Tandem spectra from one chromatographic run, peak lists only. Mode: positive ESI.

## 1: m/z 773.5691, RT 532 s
55.9311:34%
108.0750:58%
122.0963:28%
173.1236:28%
181.0319:34%
186.0908:38%
186.1125:31%
186.2211:38%
212.9967:34%
215.0905:34%
219.1729:100%
220.1770:78%
266.2084:30%
272.1582:28%
287.1517:31%
290.1715:33%
291.1726:30%
303.1673:44%
453.9577:29%
455.2972:40%
481.3209:33%
509.3513:53%
513.2524:39%
546.0505:30%
685.4258:31%
745.7319:39%
769.7152:33%
771.4869:36%

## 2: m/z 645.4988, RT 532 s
107.0708:15%
108.0597:19%
123.1233:19%
181.0935:20%
216.1075:17%
221.9605:15%
255.1542:22%
306.1376:23%
418.2522:17%
448.2971:18%
479.2228:20%
490.3672:19%
583.5131:15%
594.0367:19%
598.8783:16%
602.4491:16%
605.4720:15%
607.1482:19%
608.4174:100%
609.4083:37%
641.3995:22%
641.9440:15%
642.3979:17%
642.4396:36%
642.8956:19%
643.4188:17%
643.5688:16%
645.4989:34%

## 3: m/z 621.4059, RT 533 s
95.0872:13%
124.0900:14%
158.9649:15%
167.0904:14%
197.9795:16%
219.0987:18%
240.9543:15%
242.9605:15%
302.2141:15%
333.2886:17%
335.0591:17%
363.1701:14%
399.1234:16%
419.2815:14%
455.2039:14%
471.5489:15%
505.1885:15%
523.2188:25%
537.3953:14%
563.3604:14%
568.2993:15%
569.9034:17%
578.5410:13%
612.5286:17%
617.9988:13%
618.4363:20%
619.3970:24%
621.4138:100%

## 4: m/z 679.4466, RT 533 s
101.0590:47%
122.0991:57%
125.0986:39%
135.1297:53%
164.1090:39%
200.0911:42%
272.7389:56%
306.1924:57%
343.3081:40%
350.0678:48%
363.1739:95%
399.1456:41%
439.2017:59%
455.1866:45%
455.7095:45%
474.3972:56%
511.2639:70%
519.8370:40%
520.2955:49%
551.3376:45%
568.3318:43%
607.3868:48%
610.4171:54%
611.4552:40%
623.3691:45%
634.5705:46%
677.4515:100%
677.7747:48%

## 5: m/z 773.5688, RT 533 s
108.0780:21%
122.0981:14%
146.0931:15%
173.1519:16%
190.0453:13%
203.1391:25%
210.9878:14%
219.1735:72%
220.1760:28%
291.2295:14%
295.1522:13%
307.1893:12%
344.9697:14%
437.2767:14%
439.2142:13%
454.2703:13%
455.2975:17%
509.3306:18%
642.0783:14%
663.4408:13%
706.1245:14%
753.1292:12%
760.2194:15%
769.8361:12%
770.1794:14%
771.4841:14%
772.0145:13%
773.5787:100%

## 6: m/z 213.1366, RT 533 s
94.0728:43%
95.8846:55%
104.0461:41%
115.0698:40%
129.0678:47%
140.9523:39%
143.9765:49%
152.0614:42%
155.0730:39%
156.0711:31%
165.0640:40%
166.0628:43%
167.0775:32%
169.0764:100%
170.0936:40%
171.1004:34%
180.0846:47%
181.0689:39%
183.0891:48%
184.0918:41%
184.1107:36%
185.1195:43%
186.1038:50%
196.0875:45%
197.1150:42%
198.1114:55%
199.1290:36%
213.1327:33%

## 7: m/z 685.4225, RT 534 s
53.8984:18%
115.0759:13%
149.0473:13%
207.0279:15%
224.1591:13%
225.0439:15%
227.0230:13%
229.1543:14%
239.1189:13%
267.0064:15%
277.1541:14%
285.0158:14%
287.0760:13%
355.0824:20%
359.0363:19%
360.0467:13%
362.0246:14%
380.2406:15%
429.0941:14%
570.0494:12%
633.3962:12%
645.3768:13%
645.3953:15%
646.3506:14%
682.7827:14%
683.4373:18%
683.5527:14%
685.4324:100%

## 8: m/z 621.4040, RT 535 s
114.0873:84%
121.0663:86%
122.0978:89%
145.9580:77%
154.0136:79%
159.0461:72%
172.9368:82%
175.1293:77%
177.1554:77%
192.1810:82%
215.1243:75%
235.1344:82%
240.0308:75%
262.8532:77%
299.0143:79%
307.1118:74%
310.8273:70%
367.3383:70%
455.1987:100%
456.2057:79%
498.3035:91%
529.9361:89%
545.3362:98%
547.2809:74%
559.0165:70%
578.4534:70%
619.4230:91%
619.5569:70%

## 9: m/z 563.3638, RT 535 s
57.9630:10%
158.9576:17%
179.1879:11%
218.8714:9%
226.9504:12%
227.9567:12%
233.1153:11%
247.1850:9%
261.0749:9%
282.2764:12%
295.0899:9%
307.1328:14%
311.3153:19%
328.3427:13%
476.9702:11%
481.2659:9%
483.2547:9%
512.3795:10%
518.3392:12%
520.3668:10%
521.4071:10%
523.3803:17%
544.9831:12%
548.4036:9%
561.2776:12%
561.3492:19%
561.3956:21%
563.3702:100%

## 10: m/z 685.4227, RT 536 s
147.0686:16%
191.0783:19%
196.9752:21%
205.9614:17%
221.0778:73%
226.0379:17%
238.1723:17%
266.9976:16%
281.0537:19%
282.0569:17%
285.0013:18%
310.1124:17%
341.0117:33%
355.0706:23%
356.0589:18%
357.0649:27%
360.0284:33%
407.3725:19%
418.9900:16%
554.7901:18%
596.3681:18%
641.2762:19%
660.9716:18%
682.5395:17%
683.4075:24%
683.4252:20%
683.4371:25%
685.4264:100%

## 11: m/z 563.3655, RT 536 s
122.0939:11%
158.9638:11%
222.9008:12%
226.9537:11%
238.9593:11%
269.9453:10%
282.2676:11%
293.1857:12%
300.2931:11%
311.3158:12%
337.2681:11%
359.2145:12%
399.3895:12%
403.4811:11%
412.7249:12%
497.4206:15%
519.3557:14%
520.3522:14%
521.3671:18%
522.3747:11%
530.2991:10%
549.4099:11%
559.4882:13%
560.4490:13%
560.8720:12%
561.3376:12%
561.3961:12%
563.3729:100%

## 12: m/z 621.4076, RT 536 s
109.1025:41%
137.0941:43%
166.1166:45%
216.9180:40%
226.9485:44%
227.1584:39%
229.7547:39%
240.9170:40%
265.7076:44%
284.8080:100%
304.1200:39%
317.0594:55%
340.3530:45%
396.2335:40%
399.1310:42%
441.7036:62%
456.2532:43%
511.2537:51%
523.2139:43%
551.4323:57%
568.3599:56%
577.4831:46%
579.3308:47%
582.7805:41%
599.3585:40%
618.4198:42%
618.4586:40%
618.7260:49%

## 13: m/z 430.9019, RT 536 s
77.0524:32%
92.0528:31%
93.1100:40%
102.0518:35%
115.0548:37%
119.0948:45%
133.1035:43%
158.0940:32%
158.9622:38%
163.1619:53%
184.8865:43%
193.1308:32%
200.0938:41%
208.1122:35%
219.2043:31%
264.1496:37%
269.2198:30%
276.1566:37%
300.2345:31%
302.2970:40%
316.1634:29%
355.2181:33%
372.2688:39%
402.6859:32%
428.3448:30%
429.2515:32%
429.3196:100%
429.3779:44%

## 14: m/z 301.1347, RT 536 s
91.0573:45%
131.0594:43%
134.0996:26%
143.9669:38%
150.0846:35%
184.1084:32%
185.1247:28%
195.0969:30%
196.1130:28%
198.1229:33%
199.1433:27%
203.1546:23%
204.1743:29%
212.2365:100%
223.1148:20%
226.1306:27%
246.1476:23%
252.1766:22%
254.1813:26%
255.1946:17%
258.1506:29%
270.1154:30%
282.1271:25%
284.1903:40%
298.2616:38%
299.1319:17%
299.2132:23%
299.2490:25%

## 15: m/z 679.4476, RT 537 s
122.0985:17%
135.0034:17%
137.1290:16%
216.9268:19%
239.0824:17%
275.1204:17%
338.3400:20%
357.6870:20%
359.0434:21%
361.1434:16%
365.0727:16%
375.2472:16%
383.1461:17%
408.6510:17%
439.2023:17%
455.2080:16%
495.2777:24%
496.2582:19%
564.3431:16%
596.7300:18%
607.3324:20%
623.4084:16%
635.3524:18%
677.3928:18%
677.4445:22%
677.5714:18%
677.9370:33%
679.4509:100%

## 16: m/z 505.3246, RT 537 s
95.0832:53%
107.0808:39%
123.1140:42%
135.0023:54%
136.0659:45%
151.9386:36%
167.1752:36%
174.1380:41%
185.8904:37%
203.1688:44%
240.1546:46%
245.2273:46%
247.2074:55%
258.9507:46%
288.3290:39%
295.2443:42%
313.2328:43%
369.3559:41%
378.2102:38%
386.4687:42%
400.8427:39%
465.3098:48%
467.2880:46%
468.2307:60%
483.3124:44%
487.4124:40%
503.3363:100%
503.4200:45%

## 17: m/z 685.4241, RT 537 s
86.0157:17%
147.0682:14%
149.0434:12%
167.0648:12%
188.0996:17%
206.1503:13%
209.0237:12%
225.0455:15%
227.0538:14%
228.1979:14%
231.8748:15%
238.1818:16%
243.9420:14%
290.1438:13%
331.1846:17%
355.0674:24%
359.0193:22%
361.0199:13%
397.0824:13%
411.9455:12%
455.3615:17%
495.0226:15%
502.1201:13%
517.3671:16%
639.5696:13%
663.4362:17%
683.4247:20%
685.4324:100%

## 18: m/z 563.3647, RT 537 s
123.0723:26%
158.9639:100%
210.1331:32%
226.9308:29%
226.9538:49%
248.1788:25%
255.1632:25%
282.2745:26%
299.3182:31%
310.3057:25%
312.2863:24%
337.1809:25%
357.8682:30%
399.3662:28%
429.3140:36%
458.4162:25%
461.2716:27%
474.2978:28%
489.3221:32%
505.3186:30%
520.3685:33%
523.4009:26%
523.4313:29%
530.3232:32%
535.3997:30%
539.4094:34%
561.3938:28%
561.5185:24%

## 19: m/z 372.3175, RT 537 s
140.1430:38%
149.0988:34%
150.0945:38%
152.2014:35%
164.9644:33%
188.1242:33%
189.1110:36%
192.1448:40%
198.1281:44%
202.1232:35%
230.1513:33%
232.1638:55%
238.8827:39%
246.1816:59%
257.0999:37%
258.1753:35%
296.9949:32%
298.1726:35%
315.0288:32%
315.1701:37%
318.6745:37%
328.9066:45%
342.2749:60%
356.2932:100%
357.2972:33%
358.3277:46%
370.3172:44%
370.3747:56%

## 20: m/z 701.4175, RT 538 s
158.9600:21%
179.0712:21%
226.0322:25%
226.9469:90%
228.1563:20%
238.1020:20%
265.9578:20%
289.1614:21%
378.2185:21%
387.6910:21%
404.2417:19%
439.1837:22%
439.2145:19%
445.2586:21%
465.4017:21%
479.8276:21%
589.3083:54%
590.3207:22%
629.3238:38%
630.3499:25%
631.3284:19%
643.3574:19%
644.3613:51%
645.3629:100%
646.3633:43%
647.3735:27%
699.5021:26%
699.6589:26%

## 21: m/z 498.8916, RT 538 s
91.9079:43%
132.9888:38%
134.0860:41%
135.1205:54%
158.9646:100%
189.1192:46%
198.1217:53%
198.2065:54%
203.0783:35%
215.1776:35%
219.0635:38%
226.9478:41%
242.2972:47%
253.1863:39%
257.2372:51%
271.0849:46%
273.2620:49%
302.2351:37%
310.2216:53%
366.2645:39%
426.7362:39%
463.2829:39%
479.3979:54%
481.4640:37%
495.6029:45%
496.2851:38%
496.4807:38%
497.2083:42%

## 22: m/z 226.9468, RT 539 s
90.0154:22%
98.9553:25%
103.0539:31%
115.0615:27%
128.0638:38%
143.0731:27%
155.0594:26%
156.0824:49%
157.0999:34%
159.0946:37%
163.1266:30%
167.0779:28%
170.0974:50%
171.1042:100%
180.0904:23%
181.0907:37%
183.0890:59%
184.1074:28%
185.1307:36%
186.1281:25%
195.1141:31%
196.0829:21%
196.1024:23%
197.1462:33%
200.1362:25%
209.1104:21%
210.1122:25%
225.1326:45%

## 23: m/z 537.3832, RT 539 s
109.0987:16%
122.1028:18%
128.9550:25%
129.9840:37%
132.9821:22%
133.0832:23%
151.1353:17%
158.9665:20%
170.1483:18%
199.9958:20%
200.0943:20%
230.8820:17%
255.2131:19%
261.1019:18%
277.1586:20%
301.0533:18%
318.0854:16%
331.8265:17%
369.2116:21%
382.2983:16%
494.3402:16%
496.3727:17%
497.3590:20%
497.3762:16%
534.4476:26%
535.3704:18%
535.8335:16%
537.3896:100%

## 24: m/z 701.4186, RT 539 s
117.0987:37%
129.9855:31%
132.0427:29%
158.8963:32%
158.9601:45%
176.9735:28%
223.0619:31%
226.9545:58%
228.1381:29%
265.0757:30%
276.1390:29%
343.0066:33%
379.9358:29%
383.1238:29%
433.3326:29%
435.2572:34%
439.2135:37%
440.4800:31%
458.2720:28%
481.8185:29%
559.4144:34%
589.3001:45%
644.3488:60%
645.3738:100%
646.3708:59%
647.3712:35%
698.1043:39%
699.4426:30%

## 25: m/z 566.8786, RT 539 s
122.0906:26%
123.1188:27%
151.1402:28%
156.1061:35%
158.9644:100%
211.1444:26%
216.9186:27%
226.9487:74%
283.2557:29%
289.1452:33%
310.3096:25%
321.2740:28%
365.2030:30%
374.1887:24%
382.2866:27%
414.2884:25%
425.8369:25%
429.3723:31%
443.3000:26%
498.2703:27%
523.4203:24%
525.4093:27%
526.3067:30%
538.6455:27%
563.3736:85%
564.3854:76%
564.8413:27%
565.3561:78%

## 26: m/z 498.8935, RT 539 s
110.1072:21%
118.9670:28%
122.1050:26%
157.0950:22%
158.9654:100%
159.1199:26%
168.1292:23%
173.1340:23%
175.0985:23%
177.1668:23%
184.8890:30%
188.1517:27%
198.1255:28%
199.1382:22%
229.0168:21%
229.1975:28%
241.2020:34%
265.1603:26%
271.2361:21%
297.3625:24%
336.3413:27%
361.2466:24%
419.2131:21%
479.8239:26%
496.8300:22%
497.2401:24%
497.3058:26%
497.3536:41%

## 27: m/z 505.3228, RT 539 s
124.1213:46%
133.1038:49%
148.0825:68%
176.1510:66%
182.0751:65%
184.8898:100%
196.1244:55%
199.0933:62%
200.1591:50%
287.2797:54%
293.1252:56%
303.2398:59%
316.2775:54%
362.7121:52%
372.3736:54%
381.1861:66%
388.3071:52%
408.2419:52%
449.9756:48%
457.2712:54%
462.2816:59%
465.3293:51%
467.3140:59%
468.3360:52%
486.3904:49%
491.6017:54%
503.3325:63%
503.4107:59%

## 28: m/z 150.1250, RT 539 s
107.0728:63%
109.0114:55%
120.0820:96%
121.0953:51%
131.0725:17%
133.0717:22%
133.9594:42%
134.0986:51%
134.9634:47%
135.1008:80%
150.1264:100%

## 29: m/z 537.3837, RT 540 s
109.1029:48%
120.9925:59%
122.0985:44%
129.9885:99%
166.1710:46%
168.1061:52%
175.1013:55%
176.1458:46%
205.1004:45%
208.8889:46%
226.9343:43%
227.2042:50%
278.8048:48%
284.3188:43%
295.1017:53%
310.8219:43%
311.2432:55%
335.9984:44%
344.1726:44%
372.2048:56%
408.3789:46%
443.3170:49%
495.3671:67%
497.3762:100%
516.3907:44%
521.4780:46%
535.2949:46%
535.3450:45%

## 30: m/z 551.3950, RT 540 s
106.9020:53%
107.0811:53%
117.9576:47%
121.0626:58%
179.7914:49%
185.1308:47%
198.1229:53%
217.0565:53%
233.0831:52%
233.2259:52%
280.9392:54%
298.3440:52%
298.3734:51%
299.2569:65%
350.2736:63%
357.0862:49%
359.8069:51%
365.2036:61%
369.2123:49%
418.1951:49%
436.2006:48%
475.3961:58%
495.3337:61%
507.3260:53%
548.8307:58%
548.8680:81%
549.3502:100%
549.4196:48%

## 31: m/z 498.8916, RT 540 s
90.9718:39%
111.0701:39%
117.0751:48%
135.1046:43%
137.0363:31%
158.9634:100%
159.9670:33%
163.1064:38%
177.1590:33%
186.1994:33%
187.1512:36%
216.1777:32%
222.1177:40%
226.9434:58%
231.2180:39%
232.1632:42%
253.2026:43%
279.1904:50%
285.1719:39%
385.3127:31%
415.2697:35%
428.0744:40%
475.3440:40%
496.3808:36%
496.3942:43%
496.4861:41%
496.8232:37%
497.3914:62%

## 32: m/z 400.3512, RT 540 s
92.9395:8%
97.9442:7%
129.9879:10%
133.0741:7%
170.1613:8%
171.0843:8%
194.1036:10%
198.1369:9%
201.1545:8%
214.1631:9%
224.1484:10%
258.1963:8%
262.0484:8%
265.9616:8%
266.9915:9%
271.9480:11%
272.1877:9%
285.2189:8%
293.2242:9%
296.1352:8%
328.2758:10%
339.7231:10%
341.2176:11%
370.3124:19%
384.3215:17%
385.3284:20%
386.3273:9%
400.3558:100%

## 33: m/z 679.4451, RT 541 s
123.1123:8%
135.0007:7%
156.0540:10%
200.8667:8%
205.1517:8%
226.9467:8%
299.0606:7%
353.2189:7%
375.2176:9%
399.1442:9%
419.4171:8%
429.0757:11%
439.1967:15%
440.2029:10%
462.0894:7%
495.2568:17%
496.2758:11%
535.3915:7%
552.3262:11%
567.3257:11%
568.3143:8%
615.3759:8%
648.8916:8%
676.9495:14%
677.4367:22%
677.4932:9%
677.9217:7%
679.4520:100%

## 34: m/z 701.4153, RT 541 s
61.0384:16%
77.9762:20%
123.1233:20%
158.9657:36%
184.8827:15%
206.8858:20%
213.1478:16%
216.9363:21%
226.9532:100%
230.9306:16%
243.9301:15%
296.9098:16%
306.0679:15%
316.9435:15%
324.0916:16%
356.0864:15%
396.2388:17%
489.3362:17%
589.2898:27%
590.3604:18%
608.2650:23%
645.3596:32%
646.3738:24%
664.3433:28%
698.9531:16%
699.0016:27%
699.4938:23%
699.6990:15%

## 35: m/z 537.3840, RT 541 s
85.8699:69%
107.0644:66%
107.0912:76%
129.9881:86%
147.1102:76%
148.0629:100%
163.1086:68%
170.0831:76%
171.9964:73%
187.0746:66%
197.9824:84%
200.0969:79%
251.1508:77%
258.1958:71%
281.0421:66%
284.3182:66%
303.8602:71%
324.2020:74%
331.2643:68%
370.1992:71%
374.1805:79%
380.1836:69%
388.0635:82%
448.9538:81%
465.3416:82%
493.3546:68%
519.3928:74%
520.5048:77%

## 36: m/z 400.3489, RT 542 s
114.0835:24%
121.1018:20%
133.0784:24%
149.1256:20%
167.8065:18%
174.0884:20%
180.0047:20%
193.9701:18%
194.1115:25%
221.1483:21%
231.1631:22%
242.1578:20%
246.1823:22%
249.1487:27%
266.0974:18%
267.1446:18%
283.2620:24%
296.1483:20%
303.1770:19%
313.1745:25%
320.7885:23%
328.3257:20%
340.3660:21%
370.3211:18%
371.3197:32%
384.3261:100%
385.3347:28%
393.9513:22%

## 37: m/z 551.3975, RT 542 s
117.9574:47%
122.0916:36%
135.1205:47%
138.1310:42%
173.0945:39%
195.0833:45%
197.9880:50%
217.1206:39%
223.0646:38%
244.2064:38%
247.1107:37%
286.2142:50%
298.3487:63%
313.1779:63%
322.2554:51%
357.1344:37%
370.2100:41%
370.3556:37%
382.3094:46%
441.3320:46%
474.2545:38%
507.4506:43%
509.3667:62%
510.4591:37%
548.3308:67%
549.3712:72%
549.4826:45%
551.3969:100%

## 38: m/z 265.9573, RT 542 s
88.1199:32%
98.9631:49%
98.9829:100%
125.0120:74%
132.0654:39%
132.8764:45%
149.0916:34%
169.0671:36%
171.1036:47%
174.0306:51%
175.1378:39%
183.8436:55%
189.8809:49%
191.0126:32%
193.0923:42%
197.1040:45%
211.1210:58%
222.1291:42%
223.1243:41%
225.1264:36%
230.1021:39%
235.1108:35%
238.1450:34%
247.2203:41%
251.8168:63%
252.0885:41%
264.1335:64%
264.1788:54%

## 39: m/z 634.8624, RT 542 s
107.0809:43%
122.0973:65%
158.9620:83%
161.1116:32%
167.0210:32%
191.0676:30%
214.1656:35%
226.9501:100%
242.9527:56%
244.9591:26%
275.1671:32%
283.1481:29%
283.2620:29%
303.1458:30%
371.1604:30%
381.1389:34%
510.8279:30%
518.3228:36%
523.3240:34%
537.3865:30%
563.3703:34%
589.2474:30%
593.4792:33%
596.4636:28%
598.3608:28%
606.3723:32%
631.4437:38%
632.4549:32%

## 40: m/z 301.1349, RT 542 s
56.0457:31%
80.0318:18%
124.1145:22%
158.0892:23%
171.0996:22%
183.1103:22%
184.1135:19%
185.1034:20%
186.1226:21%
187.0692:21%
196.1160:24%
198.0968:24%
198.1272:30%
202.1575:21%
212.1113:27%
212.2397:100%
212.7669:23%
225.1473:30%
229.1249:21%
242.0990:22%
254.1903:24%
258.1350:21%
281.1689:21%
282.2212:19%
283.1599:33%
284.3015:22%
299.1548:19%
299.2112:32%

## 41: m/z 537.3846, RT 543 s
91.9783:6%
95.0872:5%
107.0806:5%
111.0424:6%
119.0839:5%
129.9843:8%
138.1284:5%
156.8226:5%
165.0919:5%
166.1011:7%
174.1222:7%
200.9449:5%
320.1679:5%
320.3567:6%
324.7643:5%
363.7810:5%
366.0772:5%
370.2041:5%
376.2115:5%
408.7627:5%
416.4573:5%
428.2746:5%
477.3100:5%
493.2917:5%
516.9950:5%
534.3109:5%
535.3991:7%
537.3904:100%

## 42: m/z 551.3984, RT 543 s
76.0389:43%
95.0871:42%
162.9482:51%
176.1187:41%
187.9218:39%
216.1740:54%
226.1635:49%
243.1185:48%
245.2210:37%
297.1900:47%
298.3424:70%
299.3510:80%
313.1847:70%
338.1129:40%
365.1866:52%
369.2056:48%
425.2196:39%
465.3622:39%
485.3798:40%
503.4715:44%
508.4410:40%
511.3759:37%
516.2711:39%
548.3904:39%
549.3430:53%
549.4758:73%
549.6403:38%
551.3959:100%

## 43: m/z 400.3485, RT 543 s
64.8851:24%
123.1118:19%
129.9888:30%
135.8385:21%
146.1001:24%
172.1109:21%
184.0889:23%
203.1800:26%
209.1097:18%
216.1388:20%
219.1663:22%
230.1496:20%
231.1051:24%
244.1571:40%
258.1473:19%
259.1877:20%
293.2162:22%
314.1245:20%
314.2974:19%
322.2083:19%
338.3142:19%
356.1902:20%
376.2888:20%
384.3235:100%
384.7293:22%
385.3257:60%
386.3512:18%
397.4280:20%

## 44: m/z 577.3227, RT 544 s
60.0778:31%
65.9896:34%
109.1025:34%
122.0936:29%
151.1471:27%
155.0654:27%
169.9505:27%
186.9572:32%
188.9054:30%
196.9584:27%
211.1814:34%
222.9416:48%
224.9439:41%
240.9549:100%
242.9580:46%
243.9633:30%
407.2479:29%
409.1423:50%
409.1760:40%
410.1468:31%
433.2027:28%
445.3796:28%
490.7576:32%
534.3860:30%
535.4144:31%
545.2068:27%
558.4338:27%
575.5283:36%

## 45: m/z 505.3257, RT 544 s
96.8693:27%
119.0448:25%
135.1203:27%
142.0578:25%
151.0737:27%
162.0905:26%
162.1387:27%
200.1472:41%
215.1597:27%
223.1157:31%
226.9394:32%
232.0990:34%
239.1746:31%
267.2833:31%
270.7994:25%
280.1613:25%
312.0079:33%
323.2417:25%
338.1422:25%
346.1570:27%
388.1255:40%
405.3181:26%
435.7667:28%
453.1844:31%
458.3174:36%
464.2722:28%
465.3174:32%
505.3265:100%

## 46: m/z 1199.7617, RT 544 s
100.9289:11%
122.8425:10%
134.0512:10%
219.1681:19%
265.9508:11%
284.8079:11%
287.1708:12%
338.2630:11%
451.2374:13%
533.3053:12%
537.3890:84%
538.3983:25%
540.4005:10%
541.4489:12%
564.2152:11%
599.4313:10%
684.8604:11%
685.4265:19%
686.4585:11%
705.1403:13%
733.3878:11%
823.4280:11%
901.6046:12%
921.6144:10%
922.5674:14%
1033.5681:11%
1197.6970:15%
1199.7721:100%

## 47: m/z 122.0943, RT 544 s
80.9458:31%
94.0610:30%
103.9533:36%
105.9262:29%
105.9405:17%
106.0630:65%
107.0695:100%
108.0736:30%
122.0976:43%

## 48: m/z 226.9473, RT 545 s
56.0843:42%
95.0656:41%
114.0193:29%
114.9542:37%
115.0482:42%
118.0500:34%
120.0566:38%
121.0576:36%
122.1000:39%
143.1129:40%
148.9599:35%
149.0814:39%
156.0756:38%
156.1004:38%
167.0642:28%
169.0807:51%
170.9897:29%
171.1046:100%
175.9996:42%
182.0891:49%
184.0989:35%
184.1162:33%
185.1001:38%
196.1070:39%
197.1091:76%
198.1218:48%
211.1145:37%
213.1263:38%

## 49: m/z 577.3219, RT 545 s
131.1175:18%
135.1178:18%
158.9633:19%
162.9581:21%
168.9374:28%
170.9276:22%
174.0169:25%
180.9426:20%
186.9425:20%
188.9457:19%
211.1377:18%
240.9578:100%
241.9564:22%
242.9531:60%
290.1327:19%
293.1340:25%
354.8349:22%
395.2508:26%
409.1473:55%
410.1489:34%
411.1599:54%
536.3978:25%
537.4146:23%
542.7365:25%
557.4471:19%
574.4297:18%
575.3545:25%
575.3897:30%

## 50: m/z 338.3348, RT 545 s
107.0868:81%
108.0880:69%
111.1178:85%
114.0916:75%
134.9975:80%
136.1261:75%
169.1002:68%
172.0219:64%
176.1475:95%
177.9883:66%
181.0872:63%
183.0531:81%
213.1496:73%
222.9033:83%
226.1362:83%
226.1572:95%
234.1436:64%
241.1422:71%
244.0563:63%
256.2613:100%
266.1517:83%
276.0848:86%
278.2021:81%
284.2938:76%
296.2364:95%
322.2079:56%
325.1729:69%
336.2704:63%

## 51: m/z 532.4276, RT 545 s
89.0094:19%
104.9859:13%
105.0014:12%
115.0230:12%
116.0323:20%
121.1035:13%
126.0686:13%
143.0160:100%
144.0171:12%
145.0196:12%
151.1200:13%
158.9647:12%
161.0265:22%
171.1173:14%
215.1915:15%
253.2551:16%
268.8112:12%
323.8606:18%
344.3074:12%
369.1946:14%
429.3456:12%
478.3535:12%
487.3236:12%
491.3191:15%
493.3296:14%
511.2717:12%
529.8124:12%
530.3958:12%

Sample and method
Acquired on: maXis
Study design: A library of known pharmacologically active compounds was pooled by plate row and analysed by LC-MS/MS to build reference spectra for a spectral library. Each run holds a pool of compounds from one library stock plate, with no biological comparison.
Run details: extract: methanol; dose: 10 µM; run type: standard
Study: NIH Pharmacologically Active Library
